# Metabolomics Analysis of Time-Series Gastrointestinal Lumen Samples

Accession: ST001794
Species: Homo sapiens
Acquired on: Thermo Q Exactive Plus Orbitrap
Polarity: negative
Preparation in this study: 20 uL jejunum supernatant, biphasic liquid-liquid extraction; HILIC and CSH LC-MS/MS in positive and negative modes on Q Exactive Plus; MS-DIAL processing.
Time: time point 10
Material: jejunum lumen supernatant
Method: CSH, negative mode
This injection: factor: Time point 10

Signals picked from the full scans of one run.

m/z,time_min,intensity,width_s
211.2256,0.85,1.9e5,4
212.1270,0.86,8.8e5,2
293.1778,0.86,4.3e5,3
336.9081,0.86,1.3e5,3
299.0047,0.86,1.2e5,6
292.9445,0.87,1.9e5,16
194.9044,0.87,1.1e5,3
310.9006,0.87,2.1e5,18
507.2702,0.87,1.5e5,3
213.1352,0.87,1.2e5,12
601.3319,0.87,1.2e5,3
212.0128,0.88,4.8e5,3
499.1473,0.88,1.2e5,4
124.9665,0.89,2.7e5,23
114.9345,0.89,2.4e5,8
215.0084,0.89,1.4e5,13
405.2395,0.89,1.2e5,3
201.0239,0.89,1.2e5,2
212.1270,0.90,9.5e5,5
212.0512,0.90,2.0e5,13
576.3280,0.91,8.1e5,7
600.3284,0.91,4.1e5,5
735.3784,0.91,3.7e5,5
478.2915,0.91,2.2e5,4
607.3828,0.91,1.6e5,3
429.2835,0.91,1.4e5,4
204.9400,0.91,1.2e5,4
238.8689,0.91,1.1e5,3
116.9267,0.92,2.1e5,11
526.3124,0.92,9.0e5,4
210.9302,0.92,5.6e5,17
212.0988,0.92,1.7e5,16
512.2962,0.92,1.2e5,2
271.2265,0.92,1.1e5,4
203.9438,0.93,1.1e5,4
209.9329,0.94,1.3e5,11
212.0200,0.95,7.6e5,4
116.9268,0.95,1.9e5,3
140.9814,0.95,1.5e5,5
123.9702,0.95,1.2e5,2
313.2369,0.95,2.6e5,5
200.9483,0.95,2.1e5,15
535.3435,0.95,1.5e5,4
414.8852,0.95,1.4e5,7
148.1114,0.96,1.4e5,4
135.0341,0.98,2.1e5,11
271.1690,0.98,1.2e5,3
253.2160,0.98,1.5e5,4
157.0852,0.98,1.1e5,3
202.9441,0.99,5.5e5,24
137.0257,0.99,3.4e5,7
201.9478,0.99,2.2e5,9
144.9728,1.00,2.3e5,36
415.2238,1.00,2.1e5,4
456.3338,1.00,2.7e5,5
214.0645,1.00,1.3e5,3
353.2104,1.01,6.2e5,5
638.3285,1.01,5.6e5,4
538.3122,1.01,3.9e5,6
236.9149,1.01,2.1e5,4
457.2785,1.01,1.8e5,3
159.9739,1.01,1.1e5,7
135.0341,1.02,2.0e5,3
145.0488,1.02,1.3e5,3
339.1981,1.03,1.2e6,8
212.0210,1.03,4.3e5,3
137.0257,1.03,3.6e5,2
114.9345,1.03,2.3e5,23
462.2671,1.03,1.4e5,2
480.3784,1.04,1.8e5,5
212.1334,1.05,8.3e5,4
233.1534,1.05,4.5e5,4
388.2507,1.05,4.4e5,4
337.2037,1.05,2.0e5,5
283.2628,1.05,1.5e5,14
256.2349,1.05,1.5e5,11
254.9596,1.05,1.4e5,2
589.3314,1.05,1.3e5,2
528.3073,1.05,1.2e5,4
458.3315,1.05,1.1e5,4
137.0257,1.06,2.9e5,4
461.2653,1.06,1.7e5,5
716.3512,1.06,4.0e5,5
212.0923,1.06,3.8e5,41
679.3787,1.06,3.0e5,5
740.3682,1.06,2.7e5,3
443.2994,1.06,2.3e5,4
513.3046,1.06,1.7e5,4
299.2576,1.07,3.5e5,8
551.2783,1.07,2.6e5,4
171.0648,1.07,1.2e5,3
510.2888,1.07,1.1e5,3
614.3293,1.07,1.1e5,4
407.2550,1.08,2.7e5,6
565.3316,1.08,1.3e5,2
431.2993,1.09,3.0e5,5
237.8698,1.09,1.2e5,11
244.0632,1.09,3.0e5,30
135.0340,1.09,2.1e5,7
612.3278,1.10,1.8e5,5
